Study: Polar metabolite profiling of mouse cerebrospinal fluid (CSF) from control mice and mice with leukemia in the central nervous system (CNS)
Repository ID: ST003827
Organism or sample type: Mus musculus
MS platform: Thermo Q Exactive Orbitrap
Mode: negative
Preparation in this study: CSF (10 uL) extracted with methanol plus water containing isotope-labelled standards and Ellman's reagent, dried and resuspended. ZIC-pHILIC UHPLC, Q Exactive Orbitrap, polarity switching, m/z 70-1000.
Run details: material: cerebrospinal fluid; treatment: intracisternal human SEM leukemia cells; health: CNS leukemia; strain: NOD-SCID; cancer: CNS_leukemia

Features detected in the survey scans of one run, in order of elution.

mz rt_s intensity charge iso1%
197.009 748 6.0e5 - -
312.008 748 5.3e5 - -
497.058 748 4.9e5 1 26
160.062 748 4.8e5 - -
390.069 750 1.8e6 - -
393.068 750 5.3e5 - -
135.036 750 5.0e5 - -
257.982 751 2.9e6 - -
426.938 751 1.5e6 1 17
362.994 751 1.3e6 - -
364.991 751 1.1e6 1 16
259.985 751 1.0e6 - -
350.976 751 7.7e5 - -
276.988 751 5.9e5 - -
350.042 751 5.4e5 - -
421.063 751 8.6e5 1 10
432.127 753 1.2e6 1 22
239.020 753 6.6e5 - -
206.031 753 4.6e5 - -
382.064 754 6.5e5 - -
135.025 754 5.4e5 - -
333.047 756 6.7e5 - -
335.063 756 3.7e6 - -
197.978 756 1.1e6 - -
375.058 756 7.0e5 - -
201.041 756 5.2e5 - -
108.004 758 2.3e6 - -
125.002 758 8.3e5 - -
153.991 758 8.2e5 - -
372.972 758 6.3e5 - -
273.062 758 5.6e5 - -
213.004 758 5.6e5 - -
156.001 758 5.2e5 - -
433.063 758 5.1e5 - -
377.037 758 4.7e5 - -
247.010 758 4.5e5 - -
125.007 759 1.1e6 - -
125.995 759 6.0e5 - -
300.037 759 5.0e5 - -
177.004 759 5.0e5 - -
330.047 761 3.0e6 - -
291.036 761 1.5e6 - -
136.994 761 1.5e6 - -
154.966 761 1.2e6 - -
108.992 761 1.2e6 - -
197.996 761 9.3e5 - -
410.095 761 7.7e5 - -
352.053 761 7.4e5 - -
137.036 761 6.1e5 - -
423.079 761 5.0e5 - -
135.986 761 4.8e5 - -
174.077 761 4.4e5 - -
345.047 762 6.0e5 1 18
319.031 763 5.3e6 - -
360.004 763 2.3e6 1 21
213.982 763 1.8e6 - -
458.903 763 1.1e6 - -
197.979 763 9.6e5 - -
229.959 763 7.9e5 - -
154.996 763 7.0e5 - -
403.053 763 6.7e5 - -
460.901 763 6.5e5 - -
287.041 763 6.2e5 - -
151.994 763 5.7e5 - -
278.052 763 4.9e5 - -
462.061 763 4.7e5 - -
124.040 764 1.8e6 - -
154.005 764 7.0e5 - -
419.048 764 4.9e5 - -
461.058 766 2.2e6 - -
304.032 766 1.5e6 1 14
387.058 766 1.5e6 - -
130.999 766 1.4e6 - -
201.004 766 1.2e6 - -
301.021 766 1.1e6 - -
141.019 766 1.0e6 - -
317.052 766 8.5e5 - -
357.047 766 5.0e5 - -
260.041 766 4.5e5 - -
289.020 767 1.0e6 - -
362.993 767 1.7e6 1 11
297.026 767 1.2e6 - -
270.992 767 1.1e6 - -
257.982 767 9.3e5 - -
426.938 767 8.4e5 - -
372.058 767 7.8e5 - -
257.031 767 7.2e5 - -
297.883 767 4.5e5 - -
349.042 769 2.8e6 - -
219.015 769 4.4e6 - -
153.990 769 5.1e5 - -
117.019 772 3.8e6 - -
135.025 772 4.4e5 - -
265.020 773 6.0e5 - -
331.031 774 1.9e6 - -
221.031 774 6.0e5 - -
96.970 775 5.0e6 - -
261.025 777 1.5e6 - -
144.997 777 4.6e5 - -
362.994 780 1.7e6 1 19
275.013 780 1.2e6 1 10
426.938 780 1.2e6 1 13
259.010 780 8.2e5 - -
512.956 780 7.1e5 1 17
118.987 780 6.8e5 - -
134.994 780 4.7e5 - -
117.986 782 2.1e6 - -
256.955 782 5.8e5 - -
216.015 782 5.7e5 - -
116.979 782 5.1e5 - -
237.008 784 8.9e5 - -
204.034 784 6.8e5 - -
248.024 787 1.0e6 - -
235.010 790 3.7e6 1 10
353.037 790 7.6e5 1 15
320.063 790 5.3e5 1 5
271.010 792 1.7e6 - -
361.042 793 2.7e6 - -
243.015 793 5.6e5 - -
239.020 795 2.7e6 - -
219.015 795 1.1e6 1 10
145.098 795 9.5e5 - -
197.009 795 4.9e5 - -
372.058 797 8.7e5 - -
321.047 797 6.1e5 - -
275.041 798 1.9e6 1 11
231.015 800 5.2e6 1 9
159.030 800 3.9e6 1 6
117.019 800 3.4e6 - -
88.004 800 2.3e6 - -
228.999 800 4.7e5 - -
163.113 800 4.5e5 - -
245.031 801 4.4e6 1 10
306.986 801 3.6e6 1 10
362.994 801 1.9e6 1 13
275.013 801 1.5e6 1 15
257.982 801 8.2e5 - -
345.047 801 7.3e5 - -
204.999 803 1.4e6 - -
213.004 803 7.0e5 - -
348.030 805 1.8e6 - -
169.014 805 8.5e5 - -
187.025 805 5.1e5 - -
339.047 806 4.9e5 - -
316.032 806 4.4e5 - -
338.045 808 2.2e6 - -
143.976 810 2.1e6 - -
289.021 811 5.4e6 1 12
187.966 811 5.7e6 - -
341.052 812 9.6e5 1 15
198.004 813 2.5e6 - -
265.020 813 1.3e6 - -
391.053 813 9.8e5 - -
394.063 813 5.1e5 - -
393.068 813 5.0e5 - -
303.036 814 1.2e6 - -
364.992 816 9.2e5 1 15
426.938 816 7.5e5 1 16
257.982 816 4.7e5 - -
215.997 816 7.7e5 - -
405.080 818 7.7e5 1 19
259.046 818 4.5e5 - -
127.004 819 4.2e6 - -
173.105 819 2.7e6 - -
131.083 819 5.0e5 - -
320.063 822 1.2e6 1 13
183.113 822 2.5e6 - -
302.052 824 5.1e5 - -
287.005 824 1.3e6 - -
419.048 824 9.1e5 - -
140.983 829 6.8e5 - -
335.063 832 5.9e5 1 13
257.031 832 6.6e5 - -
283.010 834 6.2e5 - -
157.014 835 8.0e5 - -
96.977 835 5.5e5 - -
334.042 835 4.7e5 - -
437.058 835 4.6e5 - -
231.015 837 1.2e6 - -
313.005 837 9.3e5 - -
257.982 839 6.6e5 - -
225.004 839 6.1e5 - -
218.031 840 6.9e5 - -
359.026 842 9.5e5 - -
255.015 842 8.1e5 - -
95.980 844 7.1e5 - -
308.026 844 5.6e5 - -
306.986 845 4.5e6 1 12
362.994 845 1.8e6 1 17
257.982 845 1.6e6 - -
426.938 845 1.1e6 1 22
351.038 845 5.4e5 - -
133.014 852 1.1e6 - -
273.025 853 1.5e6 - -
259.010 853 9.1e5 1 10
343.031 855 1.0e6 - -
360.058 860 1.3e6 - -
370.042 860 6.0e5 - -
228.999 860 5.7e5 - -
173.009 861 2.1e6 - -
285.026 861 5.7e5 - -
347.026 865 5.7e6 1 13
317.016 865 7.5e5 1 11
197.009 865 7.3e5 - -
227.020 868 3.1e6 - -
389.037 868 5.1e5 - -
319.031 874 2.7e6 - -
287.005 881 8.4e5 1 11
237.125 881 5.2e5 - -
299.005 883 1.7e6 - -
116.929 884 7.7e5 - -
112.937 886 5.6e6 - -
271.010 886 1.6e6 - -
114.933 886 5.1e5 - -
562.973 886 4.9e5 1 32
291.036 886 4.7e5 - -
149.009 889 7.8e5 - -
321.002 890 8.9e5 - -
145.014 891 5.3e6 - -
88.004 892 1.9e6 - -
194.906 894 2.7e6 - -
117.019 894 2.5e6 - -
99.009 894 2.1e6 - -
245.039 894 1.6e6 - -
272.883 894 9.1e5 - -
228.999 900 7.4e5 - -
257.982 900 6.0e5 - -
88.004 902 1.7e6 - -
75.009 904 2.3e6 - -
127.004 907 1.2e6 - -
166.055 907 5.9e5 - -
313.020 909 5.8e5 - -
88.004 910 1.6e6 - -
381.988 911 1.1e6 - -
306.986 913 3.3e6 1 13
364.992 913 1.9e6 - -
257.982 913 1.1e6 - -
416.948 913 4.5e5 - -
362.994 915 3.1e6 1 14
275.013 915 2.1e6 1 15
426.938 915 2.0e6 1 15
335.026 917 1.1e6 - -
213.999 917 5.0e5 - -
254.982 922 1.3e6 - -
304.998 922 5.3e5 - -
127.004 925 1.1e6 - -
106.023 925 8.5e5 - -
75.009 926 2.3e6 - -
426.938 928 1.8e6 1 16
362.994 928 3.3e6 1 14
275.013 928 2.4e6 1 13
257.982 928 7.5e5 1 18
333.019 928 4.8e5 1 18
306.986 932 4.4e6 1 12
257.982 932 1.2e6 - -
259.985 932 4.8e5 - -
378.989 934 1.4e6 - -
96.970 935 2.6e6 - -
99.009 936 1.8e6 - -
381.971 938 9.4e5 - -
412.955 939 8.0e5 - -
411.999 939 6.8e5 - -
145.014 944 3.9e6 - -
96.970 944 2.8e6 - -
75.009 944 2.2e6 - -
88.988 948 2.3e6 - -
444.949 948 1.8e6 - -
245.954 948 5.5e5 1 2
147.030 949 5.0e6 - -
129.019 949 4.9e6 - -
88.004 949 1.9e6 - -
231.992 949 4.5e5 - -
184.992 951 1.0e6 - -
145.014 956 4.0e6 - -
141.002 956 3.6e6 - -
127.004 957 1.1e6 - -
214.984 964 6.6e5 - -
145.014 965 4.2e6 - -
426.938 965 8.4e5 1 13
121.041 965 6.4e5 - -
257.982 965 5.7e5 - -
75.009 967 2.4e6 - -
99.009 972 1.7e6 - -
241.036 972 5.0e5 - -
127.004 975 1.0e6 - -
147.030 977 4.5e6 - -
111.009 977 9.7e5 - -
145.014 982 4.3e6 - -
88.004 982 1.5e6 - -
109.041 982 9.0e5 - -
94.993 987 5.5e5 - -
75.009 988 2.0e6 - -
231.975 996 8.7e5 - -
145.014 998 3.6e6 - -
75.009 998 1.9e6 - -
88.004 1001 1.4e6 - -
123.056 1001 1.0e6 - -
137.036 1005 4.9e5 - -
172.958 1006 1.3e6 - -
100.986 1006 9.8e5 - -
251.016 1006 5.4e5 1 2
145.014 1011 3.7e6 - -
88.988 1011 1.9e6 - -
127.004 1011 8.2e5 - -
96.970 1013 2.4e6 - -
99.009 1013 1.5e6 - -
144.975 1013 5.8e5 - -
127.999 1013 4.9e5 - -
137.036 1014 4.9e5 - -
219.969 1021 1.5e6 - -
416.948 1021 1.0e6 - -
259.961 1021 5.8e5 - -
122.025 1021 4.8e5 - -
157.012 1022 7.4e5 - -
74.962 1024 6.3e5 - -
180.926 1026 2.8e6 - -
162.953 1026 1.3e6 - -
220.919 1026 9.5e5 - -
162.966 1026 9.0e5 - -
248.895 1026 7.1e5 - -
458.827 1027 8.1e5 - -
286.891 1027 2.2e6 - -
228.923 1027 1.4e6 - -
124.002 1029 2.9e6 - -
162.953 1029 1.3e6 - -
739.262 1029 1.1e6 - -
182.923 1029 9.3e5 - -
168.962 1029 6.7e5 - -
498.819 1029 6.0e5 - -
103.412 1029 4.8e5 - -
188.930 1029 4.8e5 - -
313.918 1029 4.5e5 - -
96.988 1030 4.0e6 - -
269.928 1030 1.5e6 - -
270.943 1030 6.3e5 - -
101.989 1030 6.0e5 - -
792.745 1030 5.1e5 - -
579.812 1032 4.9e6 - -
314.900 1032 4.9e6 - -
335.900 1032 4.8e6 - -
190.955 1032 3.8e6 - -
256.927 1032 3.1e6 - -
230.936 1032 2.5e6 - -
348.888 1032 2.1e6 - -
352.863 1032 1.8e6 - -
392.855 1032 1.7e6 - -
825.231 1032 1.2e6 - -
335.398 1032 9.0e5 - -
288.888 1032 7.6e5 - -
84.991 1032 7.5e5 - -
601.806 1032 7.4e5 - -
82.975 1032 7.2e5 - -
225.969 1032 5.4e5 - -
79.865 1032 4.5e5 - -
401.370 1033 4.3e6 - -
354.860 1033 6.7e5 - -
771.748 1033 5.4e6 - -
480.853 1033 5.0e6 - -
791.744 1033 4.8e6 - -
402.873 1033 2.6e6 - -
864.723 1033 2.5e6 - -
416.948 1033 2.5e6 - -
129.019 1033 2.4e6 - -
306.985 1033 2.0e6 - -
246.898 1033 1.9e6 - -
970.687 1033 1.7e6 - -
633.297 1033 1.3e6 1 13
259.985 1033 1.2e6 - -
789.407 1033 9.4e5 - -
760.758 1033 9.4e5 - -
838.062 1033 9.0e5 - -
932.699 1033 9.0e5 - -
294.921 1033 8.4e5 - -
646.792 1033 6.8e5 - -
416.900 1033 5.7e5 - -
897.708 1035 3.2e6 - -
931.697 1035 1.9e6 - -
295.405 1035 1.1e6 - -
772.751 1035 7.6e5 - -
183.984 1035 6.8e5 - -
590.816 1035 6.7e5 - -
343.897 1035 5.2e5 - -
420.865 1035 4.5e5 - -
666.283 1036 1.5e6 - -
580.814 1036 4.9e5 - -
348.388 1037 4.1e6 1 8
295.907 1037 3.7e6 - -
758.758 1037 3.0e6 - -
441.864 1037 2.8e6 - -
368.885 1037 2.4e6 - -
189.943 1037 1.5e6 - -
826.734 1037 1.3e6 - -
277.925 1037 1.2e6 - -
400.847 1037 1.1e6 - -
100.002 1037 1.1e6 - -
683.444 1037 1.1e6 - -
334.880 1037 9.7e5 - -
270.929 1037 9.7e5 - -
898.210 1037 9.2e5 - -
845.730 1037 7.4e5 - -
